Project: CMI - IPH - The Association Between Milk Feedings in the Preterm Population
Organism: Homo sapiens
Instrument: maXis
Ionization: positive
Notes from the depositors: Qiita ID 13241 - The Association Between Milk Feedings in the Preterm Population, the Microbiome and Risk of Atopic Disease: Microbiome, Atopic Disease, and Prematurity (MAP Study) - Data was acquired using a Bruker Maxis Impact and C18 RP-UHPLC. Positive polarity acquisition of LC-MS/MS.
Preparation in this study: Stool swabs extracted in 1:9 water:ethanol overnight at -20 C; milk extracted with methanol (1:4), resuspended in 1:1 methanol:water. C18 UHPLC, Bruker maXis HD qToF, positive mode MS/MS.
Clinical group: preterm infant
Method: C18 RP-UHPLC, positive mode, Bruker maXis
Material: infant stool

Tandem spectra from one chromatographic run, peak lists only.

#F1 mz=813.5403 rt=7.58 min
-----
[123.041,8]
[157.017,5]
[181.083,7]
[184.075,6]
[189.043,9]
[197.076,5]
[209.082,5]
[234.194,5]
[277.217,6]
[397.184,7]
[809.564,9]
[810.573,35]
[811.562,13]
[813.541,1000]
-----

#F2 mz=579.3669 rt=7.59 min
-----
[113.062,22]
[121.067,45]
[123.040,23]
[181.082,33]
[233.192,27]
[277.218,31]
[337.106,29]
[363.182,39]
[365.139,22]
[397.350,42]
[407.207,70]
[451.236,54]
[495.261,35]
[576.356,67]
[576.421,190]
[576.857,42]
[577.377,76]
[579.366,1000]
-----

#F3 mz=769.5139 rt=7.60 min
-----
[123.043,5]
[765.544,6]
[766.545,23]
[767.554,6]
[769.514,1000]
-----

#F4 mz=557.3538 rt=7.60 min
-----
[121.066,30]
[123.041,50]
[137.058,18]
[147.082,23]
[165.093,24]
[181.084,16]
[233.190,41]
[255.120,18]
[277.216,29]
[311.150,17]
[407.206,55]
[451.236,86]
[495.261,22]
[496.263,17]
[554.344,104]
[554.843,47]
[555.353,34]
[557.353,1000]
-----

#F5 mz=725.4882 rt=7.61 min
-----
[137.058,5]
[233.193,5]
[721.515,8]
[722.519,34]
[723.516,11]
[725.487,1000]
-----

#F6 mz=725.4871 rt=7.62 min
-----
[722.518,21]
[723.519,8]
[725.488,1000]
-----

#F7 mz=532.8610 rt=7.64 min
-----
[121.065,650]
[123.043,693]
[123.082,278]
[137.060,601]
[147.080,294]
[165.091,338]
[193.085,374]
[195.005,424]
[197.081,291]
[233.190,330]
[255.124,352]
[277.217,504]
[341.306,679]
[363.182,691]
[407.209,538]
[451.231,1000]
[452.236,435]
[495.258,693]
-----

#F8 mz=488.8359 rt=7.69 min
-----
[121.065,400]
[147.081,334]
[155.070,261]
[165.093,436]
[181.083,307]
[197.080,300]
[209.119,280]
[233.190,663]
[265.105,273]
[277.216,278]
[363.179,402]
[407.207,832]
[435.242,297]
[451.234,1000]
[459.282,273]
[459.786,266]
[469.335,285]
[486.124,261]
-----

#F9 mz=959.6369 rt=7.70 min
-----
[123.044,7]
[165.088,8]
[209.080,5]
[233.192,15]
[277.218,19]
[278.222,13]
[955.686,13]
[956.687,7]
[959.638,1000]
-----

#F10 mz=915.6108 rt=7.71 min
-----
[233.191,9]
[234.194,6]
[277.219,11]
[278.222,11]
[911.656,6]
[912.654,5]
[915.611,1000]
-----

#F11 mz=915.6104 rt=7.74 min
-----
[123.083,7]
[165.092,9]
[234.195,6]
[237.110,6]
[255.120,7]
[277.220,18]
[278.223,11]
[911.675,7]
[912.663,6]
[915.611,1000]
-----

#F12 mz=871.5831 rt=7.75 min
-----
[233.189,7]
[278.223,7]
[871.583,1000]
-----

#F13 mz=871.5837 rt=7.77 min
-----
[233.191,6]
[234.195,5]
[277.220,6]
[278.222,6]
[868.634,5]
[871.584,1000]
-----

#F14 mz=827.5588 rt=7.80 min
-----
[123.044,6]
[233.191,6]
[277.219,7]
[827.557,1000]
-----

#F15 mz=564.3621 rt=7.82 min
-----
[121.067,25]
[123.041,20]
[165.090,28]
[197.079,18]
[233.192,31]
[277.218,19]
[363.180,38]
[407.207,57]
[408.207,17]
[451.232,68]
[495.261,34]
[496.262,22]
[539.282,19]
[561.349,58]
[561.429,22]
[561.854,38]
[562.355,37]
[564.361,1000]
-----

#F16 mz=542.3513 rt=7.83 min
-----
[121.066,80]
[147.082,16]
[165.092,27]
[209.079,21]
[223.097,18]
[233.192,24]
[237.116,16]
[277.220,27]
[363.182,29]
[407.208,58]
[451.237,67]
[452.235,15]
[495.262,36]
[539.284,15]
[539.339,57]
[539.838,32]
[540.344,32]
[542.348,1000]
-----

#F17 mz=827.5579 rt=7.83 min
-----
[97.067,8]
[123.043,23]
[137.056,7]
[139.075,7]
[169.086,8]
[181.090,8]
[181.123,7]
[193.083,7]
[209.077,13]
[211.097,8]
[237.109,7]
[271.121,7]
[277.220,9]
[295.150,7]
[399.204,9]
[455.223,7]
[824.599,7]
[827.557,1000]
-----

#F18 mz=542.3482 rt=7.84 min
-----
[121.066,49]
[123.042,24]
[147.081,15]
[179.069,12]
[181.085,22]
[233.193,29]
[277.219,36]
[363.181,38]
[407.206,50]
[408.209,19]
[451.236,63]
[452.239,20]
[495.262,38]
[539.294,28]
[539.336,59]
[539.840,42]
[540.344,18]
[542.347,1000]
-----

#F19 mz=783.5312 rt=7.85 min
-----
[123.042,8]
[781.486,6]
[783.530,1000]
-----

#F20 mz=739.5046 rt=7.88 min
-----
[121.064,7]
[123.042,7]
[137.057,13]
[197.079,5]
[209.079,9]
[211.094,7]
[237.111,5]
[255.122,5]
[736.529,13]
[737.494,7]
[739.505,1000]
-----

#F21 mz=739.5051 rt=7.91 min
-----
[123.043,25]
[123.082,7]
[137.058,11]
[181.086,7]
[193.083,7]
[195.100,7]
[205.082,5]
[209.082,6]
[211.098,9]
[221.112,7]
[237.110,6]
[255.123,7]
[267.123,7]
[365.139,6]
[397.187,6]
[736.532,7]
[737.477,12]
[739.506,1000]
-----

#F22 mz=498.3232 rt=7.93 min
-----
[97.066,51]
[98.985,79]
[121.064,52]
[123.043,84]
[155.014,149]
[157.018,38]
[181.085,41]
[223.095,51]
[233.194,43]
[237.111,46]
[311.151,42]
[363.182,50]
[407.206,43]
[451.236,49]
[495.265,52]
[495.311,87]
[495.822,65]
[498.321,1000]
-----

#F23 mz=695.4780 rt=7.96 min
-----
[95.087,17]
[123.044,21]
[137.060,15]
[181.085,14]
[193.086,18]
[211.097,11]
[221.115,15]
[237.113,10]
[253.108,12]
[267.123,14]
[309.141,12]
[337.112,20]
[353.164,10]
[365.139,19]
[573.383,15]
[693.438,24]
[693.486,17]
[695.479,1000]
-----

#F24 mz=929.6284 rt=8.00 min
-----
[97.067,14]
[123.042,23]
[123.082,12]
[175.101,11]
[181.083,13]
[195.101,17]
[197.078,12]
[233.190,12]
[234.195,11]
[235.132,16]
[237.113,26]
[255.122,12]
[325.166,16]
[427.200,12]
[925.668,14]
[926.677,13]
[927.615,11]
[929.628,1000]
-----

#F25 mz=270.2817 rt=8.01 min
-----
[81.072,39]
[102.092,108]
[107.087,53]
[145.142,31]
[166.996,34]
[270.281,1000]
-----

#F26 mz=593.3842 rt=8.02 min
-----
[121.065,54]
[137.060,43]
[165.094,39]
[255.122,41]
[277.214,47]
[337.108,32]
[363.182,38]
[365.144,36]
[407.207,84]
[411.364,153]
[412.368,69]
[451.234,38]
[495.264,37]
[590.372,52]
[590.436,75]
[590.879,33]
[591.388,34]
[593.384,1000]
-----

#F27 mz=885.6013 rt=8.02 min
-----
[111.083,5]
[123.042,16]
[139.074,7]
[175.097,5]
[177.092,6]
[193.084,6]
[195.099,9]
[197.079,10]
[209.080,9]
[233.189,8]
[237.114,6]
[253.108,5]
[277.220,9]
[278.222,8]
[279.226,5]
[283.121,5]
[341.166,6]
[885.600,1000]
-----

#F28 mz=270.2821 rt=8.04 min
-----
[102.092,112]
[116.108,45]
[123.082,49]
[270.281,1000]
-----

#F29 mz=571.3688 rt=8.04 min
-----
[121.064,36]
[137.058,24]
[149.097,23]
[181.085,44]
[209.078,33]
[233.191,22]
[237.113,24]
[251.126,20]
[253.109,21]
[255.125,23]
[277.219,23]
[295.155,19]
[407.207,76]
[451.234,63]
[495.262,37]
[568.363,49]
[568.868,23]
[571.369,1000]
-----

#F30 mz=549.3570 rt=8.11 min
-----
[111.082,49]
[119.087,71]
[123.042,150]
[137.059,71]
[174.995,46]
[193.083,47]
[197.082,97]
[209.083,53]
[237.109,68]
[255.121,47]
[363.183,54]
[451.238,53]
[495.261,51]
[546.349,143]
[546.417,62]
[546.859,54]
[547.394,51]
[549.356,1000]
-----

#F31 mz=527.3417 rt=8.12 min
-----
[109.103,32]
[119.087,34]
[121.065,65]
[123.043,76]
[137.059,56]
[181.084,30]
[195.098,62]
[209.079,54]
[237.113,37]
[267.122,29]
[277.216,50]
[407.212,54]
[451.232,81]
[495.260,80]
[524.332,27]
[524.838,31]
[525.380,44]
[527.343,1000]
-----

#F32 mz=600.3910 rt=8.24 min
-----
[97.068,53]
[121.066,75]
[123.043,222]
[137.058,113]
[179.070,60]
[179.103,52]
[181.087,114]
[193.085,76]
[197.083,64]
[209.079,123]
[223.093,92]
[237.108,67]
[325.164,95]
[329.157,83]
[337.109,84]
[407.204,61]
[451.241,94]
[600.393,1000]
-----

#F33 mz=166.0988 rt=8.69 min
-----
[77.041,76]
[83.062,88]
[103.055,158]
[105.071,143]
[124.087,1000]
[125.090,53]
-----

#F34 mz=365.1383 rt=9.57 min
-----
[71.087,63]
[85.103,62]
[109.066,81]
[121.062,66]
[123.042,124]
[125.097,60]
[181.085,111]
[193.085,151]
[209.081,76]
[223.095,108]
[237.111,99]
[284.298,1000]
[285.299,176]
[305.138,64]
[309.137,59]
[363.175,82]
[363.252,68]
[365.138,731]
-----

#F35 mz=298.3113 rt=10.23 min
-----
[60.047,83]
[79.056,43]
[97.066,78]
[97.102,62]
[102.091,72]
[109.101,60]
[111.044,113]
[112.051,63]
[113.059,70]
[119.085,65]
[121.100,52]
[123.082,94]
[135.080,44]
[137.095,72]
[161.131,49]
[175.114,66]
[179.106,63]
[298.313,1000]
-----

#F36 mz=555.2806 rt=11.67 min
-----
[123.041,1000]
[137.057,289]
[165.051,160]
[179.067,206]
[181.083,685]
[193.084,372]
[195.099,317]
[197.079,258]
[209.079,396]
[223.096,309]
[237.110,508]
[251.125,230]
[253.106,206]
[255.123,237]
[267.119,271]
[295.153,206]
[311.147,222]
[555.275,161]
-----

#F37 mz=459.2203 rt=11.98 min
-----
[74.098,229]
[121.062,160]
[123.041,1000]
[137.057,483]
[165.051,246]
[177.089,179]
[179.070,155]
[181.083,392]
[183.063,349]
[193.083,268]
[195.099,203]
[197.077,309]
[223.094,162]
[237.110,145]
[255.122,533]
[267.124,164]
[269.134,421]
[329.158,152]
-----
